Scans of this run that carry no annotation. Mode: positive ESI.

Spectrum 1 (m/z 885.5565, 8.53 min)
225.2183 ... 81
237.1223 ... 83
325.2773 ... 69
369.2560 ... 75
522.4752 ... 69
695.3877 ... 68
717.5237 ... 68
882.6049 ... 111
883.6108 ... 94
885.5564 ... 1000

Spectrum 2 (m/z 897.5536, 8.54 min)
299.2607 ... 76
300.2594 ... 76
505.3488 ... 21
506.3533 ... 38
645.3429 ... 131
655.3267 ... 31
656.3344 ... 20
728.4938 ... 22
895.5767 ... 23
897.5525 ... 1000

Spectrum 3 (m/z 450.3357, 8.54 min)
95.0809 ... 7
167.9902 ... 11
180.1016 ... 7
191.1433 ... 28
218.1502 ... 9
368.2553 ... 218
368.3701 ... 7
369.2609 ... 68
447.2709 ... 6
450.3361 ... 1000

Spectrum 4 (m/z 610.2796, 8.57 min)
217.1561 ... 265
258.1519 ... 96
281.1523 ... 119
295.2030 ... 1000
296.2100 ... 396
322.1670 ... 98
356.1124 ... 136
443.2932 ... 114
464.3166 ... 121
610.2826 ... 306

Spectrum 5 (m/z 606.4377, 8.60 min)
190.1265 ... 216
217.1205 ... 380
258.1470 ... 413
276.1565 ... 1000
277.1626 ... 235
295.2027 ... 199
322.1605 ... 360
336.1799 ... 507
434.2872 ... 441
606.4385 ... 205

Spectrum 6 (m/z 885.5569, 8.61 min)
285.2377 ... 24
286.2399 ... 24
326.2715 ... 27
521.4569 ... 32
522.4639 ... 35
617.3085 ... 60
631.3281 ... 52
632.3347 ... 23
657.3563 ... 24
885.5565 ... 1000

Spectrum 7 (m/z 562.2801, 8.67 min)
189.1278 ... 64
189.1606 ... 35
247.2034 ... 1000
248.2092 ... 238
251.0470 ... 69
356.1117 ... 128
357.1204 ... 45
395.3008 ... 31
506.2218 ... 38
562.2790 ... 234

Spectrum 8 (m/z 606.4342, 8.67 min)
216.1337 ... 87
276.1564 ... 226
277.1585 ... 62
304.1513 ... 214
305.1550 ... 99
322.1615 ... 1000
323.1631 ... 154
416.2720 ... 73
434.2856 ... 307
546.4154 ... 88

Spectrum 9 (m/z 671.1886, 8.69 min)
175.1091 ... 107
191.1426 ... 59
299.2579 ... 90
314.0630 ... 53
330.0953 ... 65
356.1101 ... 70
504.2008 ... 1000
505.2039 ... 390
506.1935 ... 116
533.4507 ... 141

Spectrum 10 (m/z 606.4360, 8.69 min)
192.0671 ... 75
217.1233 ... 83
276.1603 ... 506
277.1573 ... 108
304.1554 ... 252
322.1635 ... 1000
323.1659 ... 194
434.2868 ... 253
435.2971 ... 76
606.4277 ... 149

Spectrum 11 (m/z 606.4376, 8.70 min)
216.1385 ... 86
258.1594 ... 69
276.1609 ... 362
287.2068 ... 67
304.1536 ... 220
305.1525 ... 104
322.1656 ... 1000
323.1696 ... 89
434.2931 ... 130
435.2933 ... 86

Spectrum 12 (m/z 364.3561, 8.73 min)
114.0905 ... 28
165.9758 ... 95
166.9881 ... 62
199.9659 ... 359
200.9699 ... 38
247.2443 ... 23
282.2808 ... 47
284.2934 ... 1000
285.2945 ... 137
364.3563 ... 188

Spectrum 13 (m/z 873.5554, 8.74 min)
199.9647 ... 86
271.2276 ... 35
272.2310 ... 23
509.4591 ... 22
617.3148 ... 81
618.3148 ... 31
631.3285 ... 23
659.3640 ... 30
660.3580 ... 25
873.5524 ... 1000

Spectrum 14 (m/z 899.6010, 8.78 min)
219.1731 ... 1000
220.1784 ... 177
299.2542 ... 93
300.2638 ... 77
311.2502 ... 75
312.2635 ... 47
645.3426 ... 243
657.3412 ... 157
658.3471 ... 91
791.5701 ... 46

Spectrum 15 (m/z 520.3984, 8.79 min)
149.0972 ... 160
190.1232 ... 254
191.1066 ... 331
209.1169 ... 126
232.1354 ... 106
250.1428 ... 1000
251.1446 ... 111
278.1376 ... 184
296.1465 ... 193
520.3979 ... 259

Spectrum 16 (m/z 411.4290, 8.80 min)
266.2739 ... 13
284.2931 ... 1000
285.2978 ... 256
286.2963 ... 38
325.3230 ... 14
366.3703 ... 872
367.3745 ... 196
368.3760 ... 54

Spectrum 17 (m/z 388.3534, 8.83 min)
130.1422 ... 57
155.1672 ... 59
167.9914 ... 318
184.0524 ... 94
282.2788 ... 81
304.1700 ... 1000
305.1748 ... 162
306.1929 ... 59
386.2500 ... 673
386.3425 ... 99

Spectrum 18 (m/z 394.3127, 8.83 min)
104.0651 ... 75
109.1010 ... 108
123.0291 ... 93
130.1019 ... 55
135.0276 ... 81
137.0420 ... 1000
137.1177 ... 61
138.0614 ... 61
153.0350 ... 197
168.0011 ... 206

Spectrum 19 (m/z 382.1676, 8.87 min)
165.9772 ... 178
166.9848 ... 139
167.9761 ... 15
168.9846 ... 15
199.9649 ... 1000
200.9671 ... 103
201.9627 ... 88

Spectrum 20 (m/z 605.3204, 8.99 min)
96.9525 ... 39
130.9353 ... 58
170.9689 ... 1000
172.9678 ... 88
177.0813 ... 57
178.0921 ... 41
181.0435 ... 606
182.0479 ... 75
213.0188 ... 147
603.4352 ... 39

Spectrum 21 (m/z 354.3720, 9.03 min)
130.1563 ... 210
166.9865 ... 40
169.9863 ... 50
186.1762 ... 39
199.9658 ... 52
242.2451 ... 70
298.3065 ... 334
299.2973 ... 48
352.3542 ... 769
354.3705 ... 1000

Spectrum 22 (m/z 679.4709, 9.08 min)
121.1008 ... 524
133.1034 ... 383
149.1320 ... 304
187.0782 ... 304
225.0898 ... 1000
226.0933 ... 269
251.1049 ... 606
335.1929 ... 748
465.3294 ... 262
535.4683 ... 668

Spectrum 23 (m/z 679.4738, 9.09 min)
107.0832 ... 340
121.1019 ... 271
223.0781 ... 444
225.0879 ... 426
251.1063 ... 435
335.1976 ... 375
465.3281 ... 245
535.4742 ... 1000
536.4672 ... 452
677.5134 ... 241

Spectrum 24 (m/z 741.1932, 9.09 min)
149.0424 ... 265
167.0546 ... 266
221.0802 ... 281
225.0394 ... 264
281.0494 ... 837
299.0594 ... 1000
341.0160 ... 400
355.0692 ... 300
359.0209 ... 517
415.0384 ... 348

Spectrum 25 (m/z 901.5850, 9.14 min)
256.2651 ... 20
406.1861 ... 29
538.4991 ... 18
631.3260 ... 32
645.3478 ... 66
646.3399 ... 26
673.3937 ... 19
842.5856 ... 26
899.6024 ... 20
901.5874 ... 1000

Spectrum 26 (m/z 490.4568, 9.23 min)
182.1878 ... 172
252.2326 ... 125
282.2746 ... 92
284.2941 ... 1000
285.2995 ... 246
364.3570 ... 482
365.3589 ... 166
420.4188 ... 401
421.4227 ... 82
490.4586 ... 122

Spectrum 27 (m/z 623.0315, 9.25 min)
170.9688 ... 163
364.3574 ... 239
413.9746 ... 158
415.9703 ... 136
455.9834 ... 225
475.9926 ... 335
477.9926 ... 300
540.0032 ... 935
558.0107 ... 358
623.0349 ... 1000

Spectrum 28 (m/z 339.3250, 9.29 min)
107.0836 ... 39
135.1146 ... 72
177.2022 ... 37
181.1653 ... 43
191.1801 ... 70
199.2137 ... 33
238.2480 ... 45
247.2507 ... 43
256.2651 ... 1000
257.2657 ... 178

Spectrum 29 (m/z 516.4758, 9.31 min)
95.0861 ... 147
182.1939 ... 251
252.2308 ... 223
257.2234 ... 175
257.2437 ... 94
310.3065 ... 1000
311.3123 ... 108
446.4348 ... 802
447.4387 ... 154
516.4825 ... 188

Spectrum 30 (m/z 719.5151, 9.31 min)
327.0784 ... 311
453.2162 ... 683
454.2208 ... 139
467.2334 ... 174
579.3597 ... 407
580.3627 ... 191
593.3766 ... 490
594.3627 ... 234
717.4461 ... 327
719.5082 ... 1000

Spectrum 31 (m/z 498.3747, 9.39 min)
105.0314 ... 55
106.0386 ... 52
129.0690 ... 350
130.0751 ... 48
137.0420 ... 649
138.0459 ... 77
171.0150 ... 47
207.1167 ... 1000
208.1224 ... 131
241.1049 ... 162

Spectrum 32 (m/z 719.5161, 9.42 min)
244.1346 ... 201
290.1385 ... 312
308.1487 ... 511
327.0798 ... 387
453.2181 ... 430
454.2212 ... 222
467.2354 ... 312
579.3530 ... 409
593.3764 ... 824
719.5141 ... 1000

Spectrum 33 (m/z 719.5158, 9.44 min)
308.1470 ... 364
327.0782 ... 690
453.2155 ... 387
454.2208 ... 185
467.2345 ... 172
579.3674 ... 261
580.3613 ... 198
593.3799 ... 472
594.3737 ... 228
719.5135 ... 1000

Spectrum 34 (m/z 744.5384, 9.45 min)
194.9988 ... 95
245.1338 ... 74
308.1489 ... 143
572.3962 ... 216
603.5422 ... 76
632.4086 ... 117
684.5163 ... 266
741.4915 ... 470
742.4957 ... 356
744.5360 ... 1000

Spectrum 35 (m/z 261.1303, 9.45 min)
183.1257 ... 89
188.8617 ... 131
193.1371 ... 155
193.8749 ... 52
202.8571 ... 86
206.1204 ... 131
261.1297 ... 1000

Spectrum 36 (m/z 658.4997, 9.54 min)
266.1301 ... 43
277.1187 ... 40
320.1070 ... 40
432.2236 ... 73
434.2491 ... 119
544.3492 ... 83
546.3706 ... 274
547.3839 ... 105
656.4927 ... 152
658.5020 ... 1000

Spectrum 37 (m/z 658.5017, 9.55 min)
254.2085 ... 25
354.2032 ... 23
434.2514 ... 71
435.2657 ... 47
544.3599 ... 34
545.3629 ... 40
546.3772 ... 256
547.3834 ... 51
656.4868 ... 80
658.4995 ... 1000

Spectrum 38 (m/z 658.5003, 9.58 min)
137.0463 ... 35
163.1512 ... 45
177.1642 ... 41
251.1073 ... 42
434.2325 ... 42
434.2507 ... 53
546.3756 ... 180
547.3931 ... 38
656.5108 ... 43
658.5007 ... 1000

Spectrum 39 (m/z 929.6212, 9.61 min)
110.0717 ... 37
284.2910 ... 40
313.2890 ... 39
467.2286 ... 36
589.5220 ... 44
601.5052 ... 38
659.3746 ... 91
673.3751 ... 81
758.4930 ... 35
929.6218 ... 1000

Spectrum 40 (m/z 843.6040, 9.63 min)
124.0889 ... 532
125.0799 ... 183
162.1313 ... 196
164.0120 ... 223
254.1149 ... 189
761.6069 ... 387
783.5703 ... 481
784.5900 ... 209
785.6046 ... 253
843.6158 ... 1000

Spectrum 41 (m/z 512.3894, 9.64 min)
129.0701 ... 647
137.0432 ... 636
183.1256 ... 176
207.1158 ... 1000
219.1724 ... 200
223.1151 ... 307
241.1027 ... 346
376.3262 ... 166
509.0546 ... 181
510.5070 ... 163

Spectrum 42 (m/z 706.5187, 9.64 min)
135.0784 ... 222
149.1301 ... 326
177.0887 ... 640
178.0846 ... 360
250.1440 ... 224
265.1734 ... 816
337.2302 ... 588
453.2418 ... 233
594.4009 ... 287
706.5215 ... 1000

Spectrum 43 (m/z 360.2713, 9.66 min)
136.0165 ... 68
176.0513 ... 59
360.2766 ... 1000

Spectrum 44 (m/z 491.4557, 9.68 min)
98.9725 ... 18
107.0818 ... 18
233.1957 ... 20
284.2939 ... 1000
284.3346 ... 22
285.2961 ... 137
286.3004 ... 56
363.7910 ... 28
366.3695 ... 720
367.3741 ... 214

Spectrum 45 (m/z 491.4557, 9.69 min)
139.0739 ... 24
163.0469 ... 20
197.1341 ... 17
228.2354 ... 38
284.2935 ... 1000
285.2996 ... 164
286.3239 ... 20
366.3694 ... 522
367.3730 ... 119
426.7914 ... 20

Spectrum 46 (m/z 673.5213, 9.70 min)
164.0078 ... 101
167.9935 ... 150
177.0874 ... 1000
178.0930 ... 101
193.1194 ... 307
265.1743 ... 192
285.2359 ... 100
337.2330 ... 475
535.4673 ... 416
536.4798 ... 141

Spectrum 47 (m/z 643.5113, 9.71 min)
177.0872 ... 1000
178.0896 ... 169
193.1188 ... 533
194.1172 ... 134
209.1560 ... 58
265.1778 ... 72
337.2314 ... 581
338.2337 ... 149
364.3546 ... 66
497.3749 ... 204

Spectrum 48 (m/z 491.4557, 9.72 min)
119.0796 ... 169
162.1088 ... 179
167.9929 ... 286
197.1299 ... 167
272.0620 ... 185
284.2992 ... 671
285.3060 ... 236
366.3726 ... 1000
367.3856 ... 187
455.4704 ... 219

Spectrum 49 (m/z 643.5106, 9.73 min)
177.0874 ... 1000
193.1189 ... 664
337.2347 ... 542
338.2339 ... 220
342.2738 ... 59
353.2684 ... 65
497.3780 ... 338
497.4406 ... 92
641.4620 ... 59
641.5623 ... 59

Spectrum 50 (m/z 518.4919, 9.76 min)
137.1207 ... 50
182.1915 ... 148
237.1424 ... 65
252.2355 ... 119
312.3224 ... 1000
313.3269 ... 132
448.4488 ... 614
449.4455 ... 225
450.4514 ... 70
518.4867 ... 143

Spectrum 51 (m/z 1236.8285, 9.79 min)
563.2221 ... 904
619.2850 ... 562
675.3508 ... 621
676.3470 ... 343
729.2910 ... 1000
730.2956 ... 427
731.4122 ... 736
785.3567 ... 635
786.3641 ... 366
841.4216 ... 386

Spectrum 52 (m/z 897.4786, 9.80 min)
164.1127 ... 98
219.1735 ... 194
415.1750 ... 185
563.2253 ... 1000
564.2180 ... 194
564.2424 ... 231
619.3068 ... 375
620.2875 ... 224
675.3490 ... 598
676.3566 ... 209

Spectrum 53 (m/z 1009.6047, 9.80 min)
563.2313 ... 1000
564.2299 ... 306
619.2877 ... 657
620.2878 ... 309
621.3029 ... 106
675.3511 ... 486
676.3593 ... 326
729.2860 ... 200
731.4072 ... 387
732.4266 ... 202

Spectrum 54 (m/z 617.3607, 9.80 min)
123.1174 ... 125
175.1351 ... 169
205.1577 ... 143
219.1719 ... 1000
220.1776 ... 135
291.1042 ... 170
293.1161 ... 124
336.1220 ... 177
349.1218 ... 175
351.1318 ... 129

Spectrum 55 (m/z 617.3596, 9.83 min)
193.0406 ... 162
219.1723 ... 1000
220.1755 ... 268
246.0267 ... 152
351.1232 ... 157
357.0718 ... 147
364.3551 ... 227
475.1844 ... 144
615.5571 ... 167
617.3545 ... 239

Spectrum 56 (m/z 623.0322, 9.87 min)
270.9887 ... 116
393.9738 ... 212
415.9697 ... 221
475.9922 ... 250
477.9934 ... 266
540.0067 ... 1000
541.0148 ... 212
558.0144 ... 317
559.0256 ... 181
623.0346 ... 956

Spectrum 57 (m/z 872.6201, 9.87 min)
290.1734 ... 47
300.1467 ... 42
362.1656 ... 107
420.2062 ... 48
700.4808 ... 63
703.4794 ... 94
812.6011 ... 66
813.5932 ... 57
870.6102 ... 93
872.6153 ... 1000

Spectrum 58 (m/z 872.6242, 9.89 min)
290.1955 ... 74
535.4301 ... 65
617.4348 ... 64
703.4601 ... 75
704.4742 ... 66
760.4964 ... 65
813.6105 ... 59
870.6087 ... 95
870.6490 ... 97
872.6199 ... 1000

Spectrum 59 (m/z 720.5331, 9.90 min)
324.1401 ... 198
327.0761 ... 391
453.2180 ... 385
496.2891 ... 244
497.2899 ... 180
579.3680 ... 194
593.3723 ... 497
608.4167 ... 524
609.4165 ... 175
720.5350 ... 1000

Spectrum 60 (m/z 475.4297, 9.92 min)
107.0905 ... 254
143.0881 ... 217
167.9910 ... 1000
177.1684 ... 161
191.1705 ... 193
193.1577 ... 200
203.1822 ... 261
223.1301 ... 175
339.2543 ... 183
475.4311 ... 181

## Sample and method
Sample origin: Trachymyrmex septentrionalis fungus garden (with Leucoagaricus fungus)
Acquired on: maXis
Study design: Fungus gardens of the ant Trachymyrmex septentrionalis were collected from colonies at several sites and extracted with dichloromethane-methanol. The study is a survey of fungus garden chemistry by LC-MS/MS, with solvent blanks and standard mixes as controls.
Health: healthy
Setting: Georgia (colony collection site)
Extract: dichloromethane-methanol 2:1
Latitude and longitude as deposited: 33.01 N, 81.90 W
Method: UPLC C18 reversed phase, maXis Q-TOF, ESI positive
Material: fungus garden
Dataset: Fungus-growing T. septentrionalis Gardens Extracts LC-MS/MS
